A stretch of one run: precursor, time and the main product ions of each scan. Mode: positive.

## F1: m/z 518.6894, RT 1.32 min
mz_values = [184.0726, 299.2645, 327.2016, 337.2735, 371.2029, 405.1671, 425.3395, 429.3583, 435.1166, 460.2749, 464.3089, 465.2200, 476.3074, 478.2898, 478.3260, 478.3837, 481.3765, 482.2030, 482.3237, 494.3234, 498.3984]
intensity_values = [32, 2, 4, 10, 5, 2, 3, 3, 6, 4, 4, 7, 9, 10, 2, 3, 4, 2, 40, 100, 14]

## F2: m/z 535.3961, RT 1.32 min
mz_values = [173.1322, 184.0720, 327.2012, 337.2740, 339.2504, 371.1954, 385.2723, 435.1170, 464.3167, 465.2234, 465.3573, 467.2769, 476.3022, 478.2941, 478.3227, 482.3216, 482.4057, 494.3219, 494.3695, 498.4007, 508.2819, 518.3135, 518.3347, 524.6176, 526.2869, 526.3441, 526.3815, 535.3929]
intensity_values = [3, 24, 13, 19, 14, 6, 23, 9, 5, 15, 6, 13, 8, 14, 4, 45, 6, 100, 4, 9, 6, 5, 9, 4, 67, 34, 5, 24]

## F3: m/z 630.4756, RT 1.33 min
mz_values = [184.0712, 337.2755, 339.2516, 385.2703, 459.2797, 465.2178, 467.2729, 476.3116, 478.2862, 482.3233, 494.3224, 498.2888, 498.3993, 508.2809, 518.3262, 526.2903, 526.3458, 526.3759, 531.2275, 531.2491, 535.3858, 535.4055, 572.3215, 573.3939, 590.3176, 590.4189, 613.4411, 630.4767]
intensity_values = [11, 17, 23, 23, 13, 9, 32, 12, 11, 56, 100, 7, 10, 8, 11, 68, 32, 7, 7, 21, 11, 16, 8, 12, 47, 53, 7, 33]

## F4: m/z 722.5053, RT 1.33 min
mz_values = [133.0853, 177.1125, 184.0741, 291.2286, 327.2063, 337.2694, 339.2476, 385.2717, 459.2820, 465.2285, 467.2754, 478.2978, 482.3236, 494.3250, 498.4129, 508.2830, 526.2917, 526.3458, 526.4307, 531.2429, 535.4002, 573.3981, 590.3170, 590.4247, 630.1926, 630.4751, 705.4741, 722.5023]
intensity_values = [15, 7, 15, 7, 7, 14, 13, 19, 10, 5, 8, 8, 18, 72, 8, 11, 55, 30, 13, 23, 26, 18, 57, 36, 7, 45, 9, 100]

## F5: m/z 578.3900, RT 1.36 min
mz_values = [184.0721, 451.1624, 502.3256, 520.3384, 526.3267, 544.3375, 578.3901]
intensity_values = [22, 2, 5, 100, 4, 44, 9]

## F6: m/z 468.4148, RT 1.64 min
mz_values = [89.0603, 133.0854, 177.1113, 195.1218, 239.1485, 283.1748, 313.2725, 341.2682, 400.3427, 451.3619, 454.2942]
intensity_values = [11, 34, 13, 3, 3, 100, 11, 3, 30, 17, 8]

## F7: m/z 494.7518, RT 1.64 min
mz_values = [133.0859, 177.1107, 195.1216, 239.1517, 283.1751, 313.2752, 400.3428, 451.3616, 454.2953, 468.3458, 468.3887]
intensity_values = [7, 10, 2, 4, 84, 4, 22, 16, 4, 3, 100]

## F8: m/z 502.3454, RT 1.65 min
mz_values = [104.1074, 133.0848, 177.1108, 195.1232, 239.1504, 283.1743, 313.2720, 400.3407, 433.3310, 443.2733, 451.3619, 454.2701, 454.2918, 466.9203, 468.3876, 485.3520, 502.3498]
intensity_values = [3, 3, 5, 3, 3, 67, 8, 24, 3, 14, 24, 3, 3, 2, 100, 2, 28]

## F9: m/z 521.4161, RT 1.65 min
mz_values = [146.9809, 184.0717, 313.2726, 459.2473, 512.4140, 518.3209]
intensity_values = [3, 4, 8, 79, 6, 100]

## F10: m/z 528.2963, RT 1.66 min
mz_values = [184.0729, 185.0743, 313.2740, 415.2232, 459.2462, 503.3278, 512.4140, 518.3197, 521.3417, 528.3036]
intensity_values = [10, 3, 8, 2, 72, 5, 6, 100, 33, 3]

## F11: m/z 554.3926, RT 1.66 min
mz_values = [104.1075, 184.0732, 459.2486, 478.3271, 496.3401, 518.3230, 521.3419, 528.3439, 546.3552, 554.3929]
intensity_values = [2, 35, 8, 5, 97, 12, 4, 9, 100, 10]

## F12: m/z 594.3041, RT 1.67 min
mz_values = [104.1068, 184.0721, 449.1978, 459.2455, 478.2587, 478.3297, 496.3387, 509.2638, 518.3237, 528.3401, 534.2871, 546.3536, 554.3935, 568.3362, 577.3694, 577.4794, 594.3071]
intensity_values = [3, 22, 4, 3, 6, 8, 100, 13, 6, 7, 6, 62, 10, 29, 53, 3, 86]

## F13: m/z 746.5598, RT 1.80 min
mz_values = [133.0853, 177.1110, 221.1373, 503.3062, 547.3312, 702.5350, 729.5316, 744.1712, 746.5609]
intensity_values = [3, 2, 1, 3, 12, 16, 1, 1, 100]

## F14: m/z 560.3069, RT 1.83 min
mz_values = [104.1069, 339.2882, 485.2627, 501.2358, 544.3358, 560.3097]
intensity_values = [2, 4, 63, 13, 100, 80]

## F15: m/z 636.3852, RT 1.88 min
mz_values = [184.0723, 327.2002, 385.2916, 526.3602, 526.4296, 572.3699, 572.4615, 619.4378, 636.3868]
intensity_values = [30, 3, 5, 2, 7, 33, 9, 100, 84]

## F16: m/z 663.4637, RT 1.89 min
mz_values = [184.0728, 385.2914, 526.4300, 572.3692, 572.4611, 619.4341, 636.3879, 636.4827, 663.4633]
intensity_values = [29, 4, 4, 25, 6, 81, 95, 7, 100]

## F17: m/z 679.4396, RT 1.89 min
mz_values = [184.0717, 526.4321, 572.3678, 572.4631, 619.4367, 636.3877, 663.4623, 679.4355]
intensity_values = [7, 3, 12, 3, 29, 48, 100, 57]

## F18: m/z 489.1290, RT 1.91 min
mz_values = [119.0869, 185.0726, 197.0723, 205.0982, 209.1300, 213.0502, 218.1042, 219.1111, 220.1234, 223.1459, 225.0667, 235.1463, 237.1624, 245.1265, 259.0198, 260.1500, 298.2756, 299.1177, 313.1370, 331.1440, 412.3351, 447.1175, 448.0826, 448.3595, 465.2108, 465.2814, 465.3383, 489.1263]
intensity_values = [4, 5, 9, 5, 5, 4, 4, 7, 34, 9, 7, 100, 24, 10, 5, 26, 16, 12, 4, 46, 6, 14, 7, 9, 20, 4, 5, 65]

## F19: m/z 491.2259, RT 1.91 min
mz_values = [147.0203, 161.0765, 165.0282, 183.0407, 203.1163, 211.1292, 216.1086, 219.1132, 220.1229, 229.0001, 235.1471, 237.1629, 239.1602, 245.1265, 260.1498, 298.2694, 331.1436, 379.1044, 435.1668, 447.1127, 448.0840, 465.1786, 465.2216, 465.3620, 489.1236, 489.3254, 489.3535, 491.2301]
intensity_values = [6, 5, 20, 24, 5, 12, 6, 17, 16, 49, 43, 13, 8, 16, 39, 5, 30, 11, 100, 11, 11, 6, 10, 5, 71, 5, 17, 15]

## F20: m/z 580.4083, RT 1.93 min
mz_values = [133.0848, 177.1108, 184.0717, 371.2252, 522.3516, 532.3309, 553.4268, 570.4545, 580.4019]
intensity_values = [2, 4, 11, 32, 45, 2, 5, 100, 6]

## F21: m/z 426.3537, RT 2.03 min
mz_values = [85.0268, 141.0689, 145.0995, 147.1196, 149.0972, 153.0898, 155.0802, 161.1303, 169.1021, 173.1289, 175.1452, 183.1201, 187.1117, 187.1440, 189.1626, 201.1283, 201.1618, 203.1806, 215.1384, 243.1732, 243.2106, 267.2086, 285.2175, 303.2305, 325.2126, 325.2477, 348.2869, 426.3570]
intensity_values = [4, 3, 5, 6, 4, 5, 8, 6, 5, 5, 6, 11, 7, 6, 5, 7, 5, 3, 6, 4, 11, 7, 10, 100, 40, 6, 24, 33]

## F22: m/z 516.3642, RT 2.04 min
mz_values = [124.9993, 181.0243, 184.0717, 223.0652, 225.0416, 239.1481, 240.0956, 266.2800, 297.0795, 299.0588, 303.2317, 325.2113, 339.2928, 348.2859, 355.0699, 413.2589, 421.3481, 426.3618, 438.2955, 438.3784, 457.2881, 462.2939, 480.3427, 516.3604]
intensity_values = [3, 3, 5, 4, 3, 27, 2, 4, 3, 4, 12, 3, 8, 4, 2, 3, 13, 10, 7, 19, 6, 2, 100, 18]

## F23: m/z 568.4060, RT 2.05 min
mz_values = [119.0857, 133.0643, 184.0726, 263.1263, 307.1155, 327.2005, 397.1996, 411.1812, 489.2336, 492.3370, 509.3989, 510.3535, 526.4302, 530.3643, 531.2727, 548.3069, 548.3682, 568.4058]
intensity_values = [8, 4, 13, 11, 3, 8, 10, 4, 5, 2, 2, 42, 34, 3, 100, 50, 26, 6]

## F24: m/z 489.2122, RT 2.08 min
mz_values = [147.0191, 147.1161, 215.1414, 223.0505, 241.0618, 244.9962, 271.2060, 279.1124, 321.0275, 335.1756, 352.3187, 377.0897, 433.1530, 489.2155]
intensity_values = [4, 4, 3, 5, 2, 4, 4, 4, 16, 8, 3, 32, 100, 11]

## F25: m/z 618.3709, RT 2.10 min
mz_values = [88.1129, 473.2625, 531.2731, 532.3356, 589.3251, 618.3765]
intensity_values = [20, 5, 2, 9, 100, 72]

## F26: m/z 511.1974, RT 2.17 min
mz_values = [104.1074, 105.1105, 124.9997, 184.0723, 185.0749, 258.1098, 327.2876, 455.1326, 473.1451, 492.3424, 493.3468, 508.3723, 511.1957]
intensity_values = [10, 2, 5, 100, 11, 2, 4, 29, 2, 22, 14, 2, 53]

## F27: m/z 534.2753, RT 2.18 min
mz_values = [184.0721, 185.0755, 244.9969, 321.0279, 328.2896, 335.1775, 377.0884, 433.1523, 455.1345, 475.2672, 478.2098, 489.2146, 492.3410, 493.3473, 510.3530, 511.1951, 511.3570, 534.2725]
intensity_values = [20, 5, 2, 2, 2, 2, 7, 58, 14, 2, 3, 3, 4, 9, 40, 27, 100, 29]

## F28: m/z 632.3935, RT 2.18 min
mz_values = [102.1277, 433.1512, 455.1314, 510.3540, 511.1935, 511.3600, 534.2712, 553.2527, 569.2253, 569.4135, 632.3928]
intensity_values = [8, 3, 2, 2, 2, 6, 2, 100, 56, 5, 14]

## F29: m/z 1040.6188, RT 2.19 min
mz_values = [510.3538, 547.3286, 553.2544, 569.2267, 632.3918, 760.5746, 1040.6172]
intensity_values = [100, 5, 21, 10, 4, 38, 17]

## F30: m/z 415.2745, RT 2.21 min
mz_values = [119.0850, 133.0849, 151.0966, 177.1098, 195.1217, 295.1935, 313.2033, 331.2139, 355.2155, 355.2496, 373.2257, 373.2574, 377.0905, 377.3241, 394.3505, 415.2801]
intensity_values = [4, 4, 2, 4, 100, 4, 33, 34, 3, 7, 6, 5, 5, 74, 37, 18]

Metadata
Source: Homo sapiens
Material: plasma
Dataset: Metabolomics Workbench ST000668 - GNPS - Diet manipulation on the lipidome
